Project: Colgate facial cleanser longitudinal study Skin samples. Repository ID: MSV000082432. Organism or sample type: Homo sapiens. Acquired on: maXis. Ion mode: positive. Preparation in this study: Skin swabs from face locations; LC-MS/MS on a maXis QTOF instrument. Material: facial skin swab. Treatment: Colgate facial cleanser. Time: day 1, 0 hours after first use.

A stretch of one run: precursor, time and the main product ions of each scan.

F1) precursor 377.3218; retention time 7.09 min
mass | Relative intensity
85.100 | 79
89.058 | 268
90.057 | 67
97.089 | 63
107.063 | 106
111.119 | 60
112.115 | 57
133.079 | 155
151.083 | 48
151.155 | 67
183.199 | 63
195.121 | 1000
206.185 | 57
234.098 | 60
241.186 | 76
280.124 | 98
317.256 | 69
333.289 | 49

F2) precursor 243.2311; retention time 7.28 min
mass | Relative intensity
85.103 | 12
93.072 | 32
98.103 | 8
103.078 | 77
118.092 | 13
126.134 | 37
131.110 | 15
135.108 | 6
187.168 | 14
188.173 | 23
198.190 | 16
201.189 | 15
202.187 | 22
207.216 | 17
209.152 | 9
225.216 | 41
243.235 | 1000

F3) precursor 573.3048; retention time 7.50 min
mass | Relative intensity
133.086 | 51
177.110 | 58
283.170 | 69
284.178 | 18
299.293 | 16
343.332 | 35
405.294 | 25
453.360 | 41
493.408 | 512
494.414 | 102
495.414 | 40
571.363 | 36
573.303 | 1000

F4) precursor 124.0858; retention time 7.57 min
mass | Relative intensity
114.947 | 14
124.087 | 1000

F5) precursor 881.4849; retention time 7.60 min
mass | Relative intensity
239.085 | 14
241.153 | 7
299.294 | 13
585.429 | 10
641.856 | 7
761.531 | 105
762.544 | 32
779.554 | 18
780.549 | 47
781.555 | 27
782.581 | 10
801.592 | 40
801.642 | 10
802.597 | 10
877.579 | 48
878.599 | 55
879.583 | 30
881.487 | 1000

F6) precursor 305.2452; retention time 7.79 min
mass | Relative intensity
97.103 | 62
135.116 | 84
147.086 | 57
229.103 | 51
263.121 | 40
265.155 | 43
305.243 | 1000

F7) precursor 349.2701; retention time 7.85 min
mass | Relative intensity
163.062 | 30
164.086 | 40
181.117 | 35
185.075 | 31
207.179 | 30
221.141 | 24
242.128 | 17
261.112 | 14
263.117 | 23
292.190 | 24
305.228 | 19
305.252 | 36
313.138 | 17
327.087 | 19
333.197 | 25
333.860 | 27
347.324 | 41
349.270 | 1000

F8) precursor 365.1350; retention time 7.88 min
mass | Relative intensity
89.059 | 83
109.065 | 72
133.081 | 83
155.146 | 76
171.115 | 45
213.119 | 59
223.097 | 49
293.112 | 55
305.257 | 60
309.185 | 45
323.219 | 56
331.204 | 89
343.052 | 52
347.298 | 98
348.334 | 55
363.250 | 45
363.302 | 62
365.140 | 1000

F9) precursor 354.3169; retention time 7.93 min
mass | Relative intensity
75.027 | 225
89.040 | 196
111.058 | 174
118.082 | 154
121.101 | 203
123.082 | 267
123.117 | 187
155.105 | 170
237.221 | 212
241.216 | 183
253.169 | 170
267.117 | 161
273.263 | 296
308.271 | 193
314.296 | 161
331.302 | 1000
352.294 | 177
354.317 | 437

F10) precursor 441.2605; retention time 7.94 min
mass | Relative intensity
109.068 | 19
109.099 | 26
121.101 | 22
135.079 | 18
139.071 | 21
161.097 | 23
167.111 | 23
173.127 | 18
197.117 | 19
203.137 | 28
263.241 | 23
383.334 | 28
421.362 | 29
423.360 | 29
438.489 | 24
439.173 | 27
439.327 | 32
441.258 | 1000

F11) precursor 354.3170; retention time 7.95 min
mass | Relative intensity
99.062 | 333
102.045 | 178
111.058 | 182
137.063 | 292
163.110 | 189
165.160 | 239
173.128 | 239
229.051 | 170
248.248 | 227
265.250 | 235
273.270 | 254
307.280 | 231
314.289 | 167
331.303 | 1000
331.338 | 216
332.304 | 170
349.297 | 167
354.318 | 583

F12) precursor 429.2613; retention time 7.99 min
mass | Relative intensity
129.056 | 38
173.132 | 39
175.147 | 45
191.179 | 35
205.161 | 41
209.084 | 22
211.211 | 32
233.118 | 24
235.141 | 52
288.278 | 27
295.265 | 22
297.265 | 43
324.328 | 123
363.302 | 23
371.291 | 34
413.338 | 34
427.335 | 89
429.262 | 1000

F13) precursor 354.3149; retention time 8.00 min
mass | Relative intensity
99.060 | 292
113.082 | 196
191.146 | 269
209.077 | 223
223.179 | 258
265.143 | 200
271.240 | 289
276.242 | 238
277.251 | 285
291.264 | 258
292.276 | 200
293.282 | 223
297.278 | 227
331.304 | 946
332.313 | 400
335.265 | 212
352.220 | 242
354.319 | 1000

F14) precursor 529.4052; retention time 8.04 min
mass | Relative intensity
111.121 | 187
127.139 | 250
158.029 | 187
187.142 | 310
189.163 | 295
203.167 | 292
215.195 | 172
221.140 | 211
223.156 | 193
233.169 | 166
243.081 | 169
243.235 | 271
393.302 | 172
440.341 | 190
461.388 | 226
527.354 | 289
527.413 | 337
529.398 | 1000

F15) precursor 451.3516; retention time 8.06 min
mass | Relative intensity
111.002 | 99
123.115 | 111
147.115 | 108
161.136 | 174
169.159 | 107
177.159 | 145
187.149 | 360
189.163 | 173
191.178 | 121
197.134 | 113
201.160 | 168
202.166 | 120
203.174 | 255
205.187 | 100
215.135 | 99
221.083 | 157
449.338 | 113
451.356 | 1000

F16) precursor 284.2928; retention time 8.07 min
mass | Relative intensity
85.103 | 332
119.089 | 360
195.106 | 265
225.251 | 71
235.209 | 198
245.240 | 186
267.193 | 115
267.270 | 111
284.290 | 1000

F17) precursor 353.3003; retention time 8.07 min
mass | Relative intensity
77.001 | 166
95.086 | 182
117.071 | 288
129.084 | 149
135.116 | 136
177.113 | 155
177.163 | 196
185.151 | 190
195.178 | 128
231.140 | 255
285.013 | 144
287.276 | 225
307.263 | 1000
308.223 | 171
321.285 | 158
331.305 | 367
349.291 | 166
351.265 | 149

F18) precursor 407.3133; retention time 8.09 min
mass | Relative intensity
149.062 | 70
153.087 | 70
179.098 | 72
215.103 | 41
228.042 | 43
237.221 | 55
262.132 | 94
273.245 | 54
291.195 | 56
331.258 | 41
351.225 | 36
405.290 | 219
407.314 | 1000

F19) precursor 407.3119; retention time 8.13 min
mass | Relative intensity
95.047 | 54
125.054 | 66
137.133 | 70
181.075 | 52
215.160 | 94
217.202 | 116
289.845 | 47
325.231 | 94
349.176 | 67
370.270 | 43
386.109 | 62
390.206 | 42
405.262 | 50
405.301 | 48
405.336 | 69
407.313 | 1000

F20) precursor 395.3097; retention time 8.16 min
mass | Relative intensity
83.089 | 83
171.116 | 62
179.073 | 95
215.171 | 47
255.204 | 71
257.179 | 82
265.253 | 93
275.133 | 57
331.205 | 27
338.100 | 51
379.333 | 103
380.321 | 99
393.185 | 185
393.230 | 40
393.302 | 283
393.364 | 75
395.309 | 1000

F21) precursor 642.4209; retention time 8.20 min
mass | Relative intensity
117.089 | 52
125.061 | 32
133.087 | 203
161.132 | 47
177.108 | 61
179.113 | 37
239.148 | 31
243.172 | 30
283.179 | 39
287.689 | 33
320.174 | 46
325.271 | 34
341.338 | 44
385.364 | 37
632.452 | 37
639.938 | 108
640.448 | 121
642.425 | 1000

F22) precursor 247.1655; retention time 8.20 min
mass | Relative intensity
124.086 | 799
125.086 | 201
147.108 | 115
148.089 | 198
175.037 | 118
206.138 | 158
247.163 | 1000

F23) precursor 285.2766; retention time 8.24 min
mass | Relative intensity
99.113 | 1000
139.112 | 772
173.153 | 939
183.068 | 863
201.176 | 560
240.222 | 545
243.227 | 909
265.256 | 545
283.113 | 576

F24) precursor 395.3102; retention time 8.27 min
mass | Relative intensity
141.084 | 65
161.134 | 75
165.092 | 48
193.083 | 76
199.090 | 49
201.164 | 71
221.226 | 78
229.154 | 43
280.227 | 61
305.294 | 40
308.114 | 50
311.275 | 67
363.301 | 49
377.264 | 40
390.658 | 43
393.303 | 90
393.333 | 54
395.313 | 1000

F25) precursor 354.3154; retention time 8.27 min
mass | Relative intensity
109.101 | 175
171.127 | 146
172.135 | 192
185.159 | 178
213.187 | 251
219.204 | 175
237.229 | 152
276.284 | 181
293.285 | 321
296.156 | 149
311.288 | 367
327.300 | 178
331.306 | 557
332.305 | 365
337.342 | 169
338.346 | 181
349.319 | 207
354.318 | 1000

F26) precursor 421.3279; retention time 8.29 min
mass | Relative intensity
98.065 | 24
111.078 | 27
149.056 | 52
161.086 | 37
163.080 | 32
164.076 | 26
235.158 | 47
255.231 | 208
255.912 | 24
275.172 | 25
325.279 | 44
335.177 | 22
349.292 | 23
405.312 | 30
405.350 | 27
419.240 | 29
419.313 | 56
421.327 | 1000

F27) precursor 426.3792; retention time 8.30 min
mass | Relative intensity
82.070 | 251
115.073 | 247
125.059 | 362
175.146 | 276
185.136 | 354
195.102 | 271
205.201 | 403
206.197 | 276
213.166 | 304
217.200 | 284
233.221 | 383
245.229 | 317
253.103 | 263
279.089 | 276
296.152 | 321
311.269 | 268
332.147 | 271
426.381 | 1000

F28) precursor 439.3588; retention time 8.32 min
mass | Relative intensity
135.073 | 465
179.114 | 1000
189.161 | 628
193.082 | 697
194.086 | 953
204.183 | 546
205.084 | 465
226.169 | 581
251.232 | 570
287.231 | 686
287.253 | 732
295.231 | 802
301.202 | 593
377.159 | 639
379.225 | 581
381.272 | 465
403.333 | 546
419.800 | 674

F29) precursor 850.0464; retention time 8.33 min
mass | Relative intensity
93.060 | 82
170.126 | 74
183.114 | 74
191.069 | 75
227.148 | 67
231.162 | 77
243.119 | 82
248.924 | 65
295.202 | 73
309.264 | 66
311.238 | 62
431.938 | 61
543.965 | 129
583.977 | 107
609.452 | 68
808.001 | 1000
808.996 | 184
850.052 | 489

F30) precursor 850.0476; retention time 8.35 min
mass | Relative intensity
115.073 | 76
213.168 | 82
256.974 | 96
256.992 | 89
271.122 | 83
299.941 | 86
311.195 | 78
328.966 | 73
354.172 | 77
397.247 | 91
431.936 | 159
438.217 | 77
451.963 | 91
675.960 | 87
808.005 | 1000
809.007 | 136
847.675 | 84
850.048 | 375

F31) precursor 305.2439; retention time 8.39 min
mass | Relative intensity
99.043 | 165
111.040 | 118
138.139 | 115
153.161 | 171
161.097 | 131
243.140 | 218
305.241 | 1000

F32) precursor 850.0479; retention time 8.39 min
mass | Relative intensity
207.101 | 49
227.927 | 58
229.936 | 93
237.149 | 83
245.019 | 73
248.920 | 63
359.933 | 65
463.297 | 52
469.293 | 115
471.951 | 52
472.958 | 55
489.342 | 55
594.322 | 61
808.001 | 1000
809.018 | 219
810.017 | 86
848.527 | 92
850.042 | 228

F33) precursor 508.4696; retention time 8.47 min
mass | Relative intensity
137.135 | 145
163.082 | 147
205.173 | 165
262.259 | 136
267.278 | 188
270.246 | 591
271.250 | 196
280.264 | 344
281.261 | 143
298.278 | 225
308.293 | 136
313.164 | 141
490.468 | 281
491.466 | 250
494.429 | 165
505.371 | 174
506.346 | 217
508.477 | 1000

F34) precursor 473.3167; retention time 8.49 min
mass | Relative intensity
95.082 | 214
149.054 | 370
179.058 | 271
209.156 | 271
229.196 | 206
237.127 | 210
249.067 | 573
268.270 | 235
305.124 | 900
306.134 | 242
307.266 | 345
325.314 | 263
351.212 | 206
361.190 | 1000
361.226 | 253
362.206 | 374
417.254 | 377
471.326 | 292

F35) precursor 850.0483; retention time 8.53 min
mass | Relative intensity
135.115 | 62
179.147 | 56
199.124 | 61
216.952 | 62
229.915 | 61
237.981 | 64
247.909 | 59
291.218 | 104
339.174 | 55
398.394 | 56
503.972 | 55
567.424 | 57
696.008 | 64
807.999 | 1000
809.002 | 281
810.009 | 126
847.576 | 69
850.040 | 331

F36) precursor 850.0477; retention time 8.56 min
mass | Relative intensity
176.133 | 83
212.919 | 84
227.954 | 84
265.143 | 151
270.140 | 84
280.924 | 88
299.921 | 105
351.145 | 80
391.927 | 113
543.961 | 217
563.972 | 116
675.996 | 119
695.988 | 110
808.001 | 1000
809.002 | 126
847.554 | 113
847.618 | 87
850.045 | 562

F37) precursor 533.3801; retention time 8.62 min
mass | Relative intensity
167.032 | 44
207.163 | 46
262.260 | 51
267.243 | 45
269.221 | 46
272.254 | 141
280.265 | 343
296.263 | 69
297.241 | 45
310.273 | 60
363.169 | 105
419.242 | 46
457.295 | 45
516.468 | 102
530.402 | 46
531.372 | 62
531.440 | 51
533.377 | 1000

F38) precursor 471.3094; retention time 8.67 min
mass | Relative intensity
99.039 | 64
113.059 | 44
133.063 | 110
202.855 | 35
215.108 | 90
242.025 | 86
242.151 | 81
249.104 | 68
257.267 | 20
258.268 | 111
268.268 | 21
299.277 | 46
429.375 | 51
443.280 | 42
469.051 | 65
469.385 | 99
471.307 | 1000

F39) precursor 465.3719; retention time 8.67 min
mass | Relative intensity
99.115 | 356
101.061 | 404
110.059 | 644
123.041 | 377
198.138 | 329
223.062 | 349
225.058 | 302
240.230 | 1000
250.988 | 390
251.089 | 377
267.115 | 377
268.252 | 329
279.123 | 370
283.051 | 294
299.057 | 329
381.378 | 294
383.317 | 294
463.349 | 692

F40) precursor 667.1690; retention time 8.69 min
mass | Relative intensity
137.132 | 225
215.156 | 225
239.098 | 459
241.091 | 240
254.156 | 310
299.055 | 357
343.003 | 380
355.068 | 468
359.027 | 991
361.026 | 281
400.985 | 240
429.082 | 1000
430.092 | 272
431.093 | 646
432.096 | 290
499.362 | 240
648.636 | 260
665.529 | 623

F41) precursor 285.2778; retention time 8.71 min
mass | Relative intensity
111.080 | 136
125.060 | 151
172.177 | 191
219.213 | 217
257.250 | 313
257.280 | 70
258.255 | 162
267.171 | 107
267.282 | 154
275.257 | 130
283.153 | 151
283.249 | 96
283.271 | 180
285.275 | 1000

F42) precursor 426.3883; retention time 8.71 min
mass | Relative intensity
121.097 | 59
123.122 | 69
135.113 | 100
163.147 | 119
177.161 | 67
178.173 | 79
207.174 | 100
217.185 | 98
226.215 | 1000
227.211 | 71
229.203 | 127
237.105 | 65
244.226 | 319
324.318 | 61
325.319 | 63
392.326 | 61
393.346 | 65
426.382 | 223

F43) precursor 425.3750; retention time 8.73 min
mass | Relative intensity
121.103 | 283
135.111 | 244
139.108 | 240
149.138 | 308
161.129 | 272
165.121 | 265
177.167 | 276
178.178 | 323
189.162 | 369
201.166 | 545
213.144 | 265
226.216 | 1000
228.194 | 308
259.241 | 265
285.255 | 269
324.323 | 337
407.364 | 434
423.335 | 369

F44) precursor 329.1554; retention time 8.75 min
mass | Relative intensity
174.980 | 85
182.998 | 48
183.062 | 133
183.183 | 123
219.178 | 121
243.124 | 116
253.065 | 128
258.248 | 234
286.282 | 312
293.215 | 97
313.273 | 162
327.148 | 77
327.197 | 126
327.248 | 234
327.329 | 159
329.157 | 1000

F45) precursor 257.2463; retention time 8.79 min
mass | Relative intensity
103.071 | 600
149.097 | 862
170.067 | 138
209.191 | 738
211.134 | 837
228.061 | 800
229.137 | 663
240.247 | 1000
247.219 | 200
248.903 | 225

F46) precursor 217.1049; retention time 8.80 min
mass | Relative intensity
176.947 | 124
183.399 | 68
217.101 | 1000

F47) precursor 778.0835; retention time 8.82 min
mass | Relative intensity
99.083 | 170
175.130 | 336
193.120 | 202
251.121 | 173
251.160 | 166
367.273 | 141
370.366 | 134
418.796 | 143
429.294 | 202
503.371 | 146
561.961 | 191
693.987 | 1000
694.993 | 227
736.041 | 216
737.036 | 225
774.500 | 157
775.557 | 193
778.086 | 298

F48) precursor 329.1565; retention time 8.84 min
mass | Relative intensity
97.061 | 99
146.972 | 114
163.152 | 105
193.086 | 116
207.125 | 142
269.155 | 79
270.275 | 83
272.252 | 77
273.267 | 88
283.153 | 75
311.220 | 97
327.252 | 59
329.158 | 1000

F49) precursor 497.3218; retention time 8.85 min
mass | Relative intensity
99.040 | 103
125.133 | 117
151.141 | 76
166.097 | 93
193.131 | 93
199.131 | 79
243.187 | 81
254.251 | 84
293.134 | 79
295.192 | 103
305.249 | 76
337.173 | 76
387.253 | 94
494.373 | 79
494.548 | 105
495.186 | 76
495.371 | 89
497.318 | 1000

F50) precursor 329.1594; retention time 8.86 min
mass | Relative intensity
99.041 | 1000
113.057 | 728
115.068 | 424
121.099 | 750
125.066 | 663
154.995 | 391
165.114 | 587
171.099 | 456
213.110 | 337
255.118 | 511
271.044 | 522
283.192 | 206
285.118 | 130
292.194 | 467

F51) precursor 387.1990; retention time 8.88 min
mass | Relative intensity
97.102 | 189
187.113 | 207
255.121 | 172
309.199 | 147
332.191 | 116
340.348 | 140
341.196 | 112
342.199 | 211
350.381 | 126
367.332 | 168
369.186 | 39
369.286 | 130
385.185 | 319
387.202 | 1000

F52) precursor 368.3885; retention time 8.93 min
mass | Relative intensity
101.061 | 155
117.091 | 89
135.116 | 153
147.114 | 196
169.112 | 105
173.170 | 146
199.131 | 151
201.160 | 91
212.197 | 97
228.195 | 122
251.187 | 124
258.273 | 107
299.272 | 117
325.281 | 103
349.354 | 85
365.304 | 109
366.372 | 181
368.384 | 1000

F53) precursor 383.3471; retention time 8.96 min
mass | Relative intensity
111.116 | 209
121.061 | 177
129.055 | 224
133.087 | 154
137.058 | 151
141.129 | 253
165.163 | 154
169.120 | 1000
172.106 | 157
217.198 | 163
308.230 | 142
310.360 | 151
319.284 | 110
325.208 | 122
339.259 | 180
341.180 | 102
364.218 | 116
381.331 | 221

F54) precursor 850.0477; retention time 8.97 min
mass | Relative intensity
299.927 | 40
319.934 | 39
411.941 | 42
431.947 | 33
451.953 | 46
563.974 | 36
675.981 | 134
807.999 | 1000
809.002 | 140
850.051 | 360

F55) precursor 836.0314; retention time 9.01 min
mass | Relative intensity
107.086 | 327
131.036 | 313
164.151 | 281
173.153 | 226
175.130 | 793
227.202 | 392
235.967 | 304
299.170 | 350
319.935 | 299
452.949 | 249
563.942 | 258
636.977 | 364
649.415 | 230
676.001 | 378
681.510 | 221
808.008 | 1000
809.011 | 456
817.549 | 235

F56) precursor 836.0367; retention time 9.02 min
mass | Relative intensity
117.091 | 419
175.131 | 407
233.173 | 323
255.241 | 273
281.244 | 198
283.273 | 166
295.259 | 183
302.206 | 201
304.193 | 180
348.978 | 174
368.998 | 206
451.950 | 224
617.433 | 174
675.985 | 209
807.988 | 445
808.018 | 427
809.020 | 259
836.025 | 1000

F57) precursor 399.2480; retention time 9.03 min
mass | Relative intensity
103.036 | 160
125.098 | 255
163.146 | 154
165.082 | 166
179.107 | 175
199.072 | 243
201.149 | 119
213.215 | 148
234.225 | 172
243.140 | 163
299.163 | 258
300.158 | 119
303.189 | 178
323.181 | 134
353.344 | 261
379.332 | 190
397.360 | 140
399.244 | 1000

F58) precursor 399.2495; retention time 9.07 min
mass | Relative intensity
95.057 | 142
97.102 | 187
199.069 | 399
275.128 | 187
285.170 | 120
291.095 | 162
299.165 | 773
307.185 | 160
341.193 | 145
345.163 | 57
364.397 | 142
379.226 | 105
381.344 | 187
391.795 | 65
397.228 | 85
399.254 | 1000

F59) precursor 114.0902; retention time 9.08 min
mass | Relative intensity
110.581 | 49
114.090 | 1000

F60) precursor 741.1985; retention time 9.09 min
mass | Relative intensity
175.140 | 92
225.038 | 96
239.095 | 141
240.097 | 89
265.017 | 88
281.052 | 105
299.061 | 1000
300.062 | 140
344.979 | 162
355.068 | 197
359.029 | 224
360.025 | 111
415.039 | 154
429.087 | 377
430.088 | 164
503.104 | 485
504.110 | 174
505.103 | 83

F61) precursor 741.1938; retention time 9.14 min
mass | Relative intensity
113.059 | 191
115.089 | 151
135.098 | 138
167.056 | 167
175.133 | 198
176.138 | 161
225.043 | 183
239.099 | 284
281.055 | 235
299.063 | 1000
301.059 | 325
320.335 | 240
355.072 | 248
359.026 | 154
429.096 | 440
434.047 | 138
503.119 | 253
504.103 | 468

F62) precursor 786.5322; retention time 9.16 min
mass | Relative intensity
124.086 | 1000
125.085 | 140
233.178 | 51
327.074 | 100
383.158 | 64
439.204 | 135
440.207 | 94
495.264 | 316
496.275 | 105
551.327 | 124
552.323 | 113
607.390 | 167
608.400 | 73
663.451 | 549
664.459 | 203
665.467 | 70
783.569 | 118
786.526 | 140

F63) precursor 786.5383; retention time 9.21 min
mass | Relative intensity
99.080 | 98
124.087 | 1000
133.103 | 52
157.123 | 69
175.133 | 72
251.043 | 69
291.212 | 67
439.205 | 178
440.204 | 74
495.265 | 169
496.270 | 90
551.321 | 234
607.394 | 127
608.377 | 60
663.453 | 443
664.452 | 302
665.454 | 88
784.643 | 71

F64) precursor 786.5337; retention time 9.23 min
mass | Relative intensity
83.058 | 50
95.085 | 49
124.087 | 1000
125.084 | 69
256.233 | 62
273.208 | 45
383.138 | 51
439.202 | 172
440.212 | 83
495.259 | 199
496.270 | 105
551.332 | 101
607.392 | 79
608.406 | 105
663.445 | 284
664.452 | 151
665.460 | 87
786.525 | 94

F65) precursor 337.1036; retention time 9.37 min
mass | Relative intensity
145.122 | 444
195.114 | 325
207.133 | 213
229.143 | 350
239.124 | 281
282.277 | 288
318.227 | 312
320.233 | 312
321.169 | 269
322.329 | 344
335.180 | 312
337.100 | 1000

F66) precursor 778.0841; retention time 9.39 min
mass | Relative intensity
121.064 | 75
145.086 | 66
207.137 | 68
233.169 | 132
267.232 | 67
269.247 | 341
282.212 | 69
309.267 | 66
347.282 | 71
357.946 | 87
446.120 | 66
449.958 | 137
561.923 | 75
561.986 | 169
693.995 | 1000
694.982 | 191
736.037 | 219
778.083 | 372

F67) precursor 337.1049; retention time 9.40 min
mass | Relative intensity
113.129 | 777
125.129 | 1000
139.111 | 703
165.092 | 555
165.119 | 407
169.086 | 136
170.154 | 703
189.125 | 827
193.127 | 395
256.273 | 580
279.222 | 814
321.316 | 703

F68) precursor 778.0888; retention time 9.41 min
mass | Relative intensity
118.096 | 85
185.951 | 82
225.930 | 69
227.198 | 96
229.220 | 132
269.247 | 486
317.948 | 84
338.933 | 68
357.944 | 96
430.931 | 76
433.337 | 68
449.952 | 72
561.973 | 159
693.987 | 1000
694.991 | 159
736.042 | 490
737.034 | 75
778.088 | 496

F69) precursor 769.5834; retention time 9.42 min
mass | Relative intensity
81.031 | 32
157.120 | 33
161.119 | 29
195.164 | 38
200.162 | 35
233.165 | 29
241.236 | 41
244.229 | 41
281.240 | 47
282.248 | 60
283.252 | 56
298.245 | 37
309.279 | 28
408.305 | 28
417.234 | 37
765.634 | 33
766.631 | 31
769.578 | 1000

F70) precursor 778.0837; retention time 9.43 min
mass | Relative intensity
175.136 | 75
241.220 | 132
243.943 | 77
255.230 | 73
264.172 | 67
269.242 | 84
291.227 | 71
319.940 | 83
357.958 | 82
541.961 | 72
561.974 | 135
564.010 | 68
693.987 | 1000
694.994 | 236
695.996 | 97
736.033 | 381
775.549 | 100
778.081 | 545

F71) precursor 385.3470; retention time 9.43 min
mass | Relative intensity
113.061 | 121
124.087 | 91
191.104 | 97
226.081 | 136
247.115 | 134
276.274 | 113
285.157 | 71
313.147 | 73
323.180 | 130
338.336 | 125
339.347 | 140
341.192 | 148
342.208 | 130
347.214 | 77
369.190 | 79
383.273 | 178
383.326 | 324
385.350 | 1000

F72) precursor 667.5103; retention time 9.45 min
mass | Relative intensity
191.175 | 103
197.149 | 102
199.206 | 98
200.120 | 107
227.197 | 123
241.214 | 133
245.142 | 96
269.152 | 93
295.268 | 149
341.156 | 133
353.228 | 100
383.369 | 107
496.271 | 128
650.620 | 119
664.546 | 131
665.404 | 93
665.574 | 173
667.509 | 1000

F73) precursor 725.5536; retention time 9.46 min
mass | Relative intensity
104.069 | 53
113.058 | 29
157.119 | 31
203.130 | 29
255.226 | 31
275.184 | 39
281.256 | 26
282.259 | 36
313.250 | 25
429.277 | 34
440.212 | 28
495.274 | 25
551.324 | 41
581.471 | 35
607.389 | 63
663.471 | 55
722.618 | 40
725.555 | 1000

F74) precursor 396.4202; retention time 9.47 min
mass | Relative intensity
90.090 | 157
105.064 | 152
107.090 | 170
111.042 | 142
113.059 | 155
172.168 | 188
268.081 | 157
295.232 | 75
396.423 | 1000
